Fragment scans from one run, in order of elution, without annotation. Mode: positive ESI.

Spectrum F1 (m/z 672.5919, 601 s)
strong (>30%): 672.589
medium (5-30%): 319.226 375.252 575.504 576.509
weak (<5%): 263.232 321.242 337.270 353.266 577.516

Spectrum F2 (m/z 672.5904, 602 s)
strong (>30%): 672.589
medium (5-30%): 575.509
weak (<5%): 263.237 319.229 393.242 576.508 577.519 578.526

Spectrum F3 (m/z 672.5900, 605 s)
strong (>30%): 672.590
medium (5-30%): 575.503
weak (<5%): 109.104 221.229 239.236 265.259 313.277 319.227 576.508 577.524 669.468 670.477 670.558

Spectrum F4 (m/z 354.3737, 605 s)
strong (>30%): 284.296 354.372

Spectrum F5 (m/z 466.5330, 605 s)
strong (>30%): 466.539

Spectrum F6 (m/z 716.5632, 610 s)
strong (>30%): 536.504 537.508
medium (5-30%): 184.076 264.271 272.262 282.280 308.298 518.490 538.514 554.513 555.519 575.507 577.519 599.512 603.535
weak (<5%): 247.243 556.520 576.503

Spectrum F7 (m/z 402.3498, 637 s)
strong (>30%): 136.053 137.059 138.065 177.091 402.349
medium (5-30%): 108.058 149.062 149.098 150.066 163.074 178.095 191.110
weak (<5%): 151.071 192.115

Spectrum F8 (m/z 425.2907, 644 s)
strong (>30%): 165.091
medium (5-30%): 135.081 137.097 149.097 163.110 164.083 177.089 177.129 187.108 191.106 205.123 233.154
weak (<5%): 159.115 173.132 175.107 189.131 219.137 414.346

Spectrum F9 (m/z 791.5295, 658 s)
strong (>30%): 184.073 791.527
medium (5-30%): 185.078 511.288 535.292 788.607 789.553
weak (<5%): 307.265 337.269 339.283 512.292 536.289 615.500 787.599

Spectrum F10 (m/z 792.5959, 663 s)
strong (>30%): 792.594
weak (<5%): 95.089 184.071 185.076 186.076 245.232 262.250 307.264 789.612 790.546

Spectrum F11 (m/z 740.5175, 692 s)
strong (>30%): 599.505 600.509
medium (5-30%): 263.236 306.278 337.273 601.513
weak (<5%): 135.115 163.145 264.242 307.260

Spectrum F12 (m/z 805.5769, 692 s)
strong (>30%): 805.578
medium (5-30%): 307.265 639.495 640.499
weak (<5%): 146.981 184.073 641.505 803.568

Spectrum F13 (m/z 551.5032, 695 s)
strong (>30%): 115.963 549.571 551.503

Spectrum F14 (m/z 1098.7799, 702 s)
strong (>30%): 307.263 1098.779
medium (5-30%): 133.087 195.123 239.150 245.228 263.237 264.240 308.267 309.276 816.494 904.547 905.050
weak (<5%): 153.126 179.146 197.154 281.247 905.536

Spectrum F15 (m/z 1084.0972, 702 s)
strong (>30%): 307.263 1084.105
medium (5-30%): 149.133 177.115 195.123 245.229 246.228 263.237 264.241 283.177 308.266 309.274 629.425 882.538
weak (<5%): 89.060 133.089 743.499 883.551

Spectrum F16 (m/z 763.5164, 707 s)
strong (>30%): 101.071
medium (5-30%): 102.074 120.966 164.009 184.073 599.504 621.481 622.485 719.468 720.454 763.507
weak (<5%): 307.263 664.317

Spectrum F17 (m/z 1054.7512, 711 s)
strong (>30%): 307.263 1054.746
medium (5-30%): 89.062 95.086 133.086 195.121 239.148 245.225 263.236 264.238 308.269 309.278 821.617 839.012 860.509 865.637 1053.063
weak (<5%): 283.178

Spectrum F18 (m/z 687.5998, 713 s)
strong (>30%): 685.436 687.601

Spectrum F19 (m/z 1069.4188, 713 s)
strong (>30%): 307.263 1069.420
medium (5-30%): 95.086 133.085 149.132 177.113 195.124 239.150 245.229 263.236 283.176 308.266 821.611 860.509 861.014 1043.720 1067.735 1067.806

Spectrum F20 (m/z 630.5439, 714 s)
strong (>30%): 630.542

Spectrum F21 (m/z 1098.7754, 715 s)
strong (>30%): 263.237 307.263 1098.777
medium (5-30%): 95.083 123.118 133.087 147.114 195.123 239.151 245.225 246.227 264.244 281.246 308.267 309.279 629.430 905.042 1040.392

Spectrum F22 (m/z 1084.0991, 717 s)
strong (>30%): 307.263 1084.104
medium (5-30%): 95.085 123.114 133.085 177.113 179.142 195.121 239.148 245.225 263.237 264.241 281.251 283.177 308.266 309.267 882.532 883.030

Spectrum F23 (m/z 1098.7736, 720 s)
strong (>30%): 263.236 307.264 1098.784
medium (5-30%): 133.087 147.114 163.149 195.124 239.152 245.227 246.231 308.268 904.552 905.052
weak (<5%): 109.100 165.127 309.273 333.277 1054.188

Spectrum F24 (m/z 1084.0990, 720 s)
strong (>30%): 307.263 1084.103
medium (5-30%): 133.086 179.146 195.121 245.226 263.236 281.247 308.266 309.273 321.239 629.427 882.530
weak (<5%): 264.237 327.192 585.389 777.580 883.026

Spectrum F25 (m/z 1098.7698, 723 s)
strong (>30%): 307.264 1098.780
medium (5-30%): 133.086 195.121 239.150 245.226 263.238 308.267 585.400 657.367 904.539 905.045
weak (<5%): 89.060 135.119 179.142 283.177 816.991 1088.240

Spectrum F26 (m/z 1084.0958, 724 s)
strong (>30%): 307.262 1084.098
medium (5-30%): 133.086 179.142 179.177 193.159 239.149 245.224 263.238 264.240 283.176 308.266 585.401 629.420 882.547 883.036
weak (<5%): 89.062 883.541

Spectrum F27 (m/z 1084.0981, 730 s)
strong (>30%): 307.262 1084.101
medium (5-30%): 133.083 165.165 195.127 245.227 263.238 308.265
weak (<5%): 89.057 109.101 161.132 193.159 207.172 264.242 424.317 882.530 883.551 1080.741

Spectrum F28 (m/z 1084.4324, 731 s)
strong (>30%): 307.264 1084.434
medium (5-30%): 133.084 151.111 166.091 177.112 245.226 263.237 281.248 308.267 601.492 882.529 883.039 1031.660
weak (<5%): 239.143 283.181 585.398 883.522

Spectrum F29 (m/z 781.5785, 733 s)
strong (>30%): 781.578
medium (5-30%): 184.071 497.310 525.344
weak (<5%): 307.255 498.313 526.337

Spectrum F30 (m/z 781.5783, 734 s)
strong (>30%): 781.579
medium (5-30%): 184.074 497.306 525.338
weak (<5%): 341.306 498.315 778.053

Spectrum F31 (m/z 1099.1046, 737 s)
strong (>30%): 263.237 307.262 1099.107
medium (5-30%): 133.086 195.122 245.225 264.242 281.249 307.213 308.268 309.277 585.392 904.541
weak (<5%): 89.060 177.111 327.199 351.289 905.069

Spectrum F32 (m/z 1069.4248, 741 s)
strong (>30%): 307.264 1069.423
medium (5-30%): 133.085 195.125 239.150 245.230 263.238 264.237 283.177 308.266 309.277 777.576 821.602 1067.729
weak (<5%): 137.132 772.468 909.658 1057.804

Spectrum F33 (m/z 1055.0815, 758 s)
strong (>30%): 307.263 1055.081
medium (5-30%): 133.086 151.108 239.152 245.225 263.239 308.262 309.266 777.589 821.618 839.028 865.631 1052.756
weak (<5%): 195.117 822.624

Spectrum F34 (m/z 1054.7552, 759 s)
strong (>30%): 307.264 1054.758
medium (5-30%): 133.088 239.149 245.227 263.237 283.172 308.270 309.278 700.467 777.586 821.608 822.613 865.634 1052.740
weak (<5%): 193.161

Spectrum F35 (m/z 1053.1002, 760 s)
strong (>30%): 307.263
medium (5-30%): 133.088 151.110 245.226 263.238 308.268 821.609 838.511 865.626 1049.086 1049.405 1049.739 1051.071
weak (<5%): 109.103 193.162 281.247 777.569 787.522

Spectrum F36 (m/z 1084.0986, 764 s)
strong (>30%): 307.264 1084.102
medium (5-30%): 89.062 109.102 133.084 195.125 239.150 245.228 263.238 264.239 308.266 585.398 673.448 772.468 883.037 1001.155 1032.158 1035.664

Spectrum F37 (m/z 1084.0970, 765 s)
strong (>30%): 263.236 307.263 1084.099
medium (5-30%): 109.103 111.118 133.084 175.157 177.109 179.182 245.224 281.246 308.266 309.272 585.403 629.424 882.538 904.548
weak (<5%): 446.332

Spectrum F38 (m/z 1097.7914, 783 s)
strong (>30%): 263.236 307.264 308.267
medium (5-30%): 89.061 95.086 133.087 163.149 195.119 239.150 245.225 264.244 281.252 283.176 561.497 904.549 905.042 1093.772 1097.807

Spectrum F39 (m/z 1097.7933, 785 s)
strong (>30%): 263.236 307.263
medium (5-30%): 133.087 137.132 177.111 195.122 245.227 264.234 281.249 283.172 308.267 585.390 629.423 794.477 904.548 905.037 1040.074 1097.793

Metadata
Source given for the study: food metagenome
MS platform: maXis
Study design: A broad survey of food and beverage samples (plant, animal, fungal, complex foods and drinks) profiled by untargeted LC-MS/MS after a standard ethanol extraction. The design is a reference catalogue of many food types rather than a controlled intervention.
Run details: extract: ethanol-water (19:1); method: C18 reverse phase UHPLC, ESI positive, Bruker maXis impact HD; food category: food_source_complex; material: Grain_mixtures_zoo_foods_other_plant; setting: solid material, frozen
Study: GFOP - Food - Beverage - Data set 1
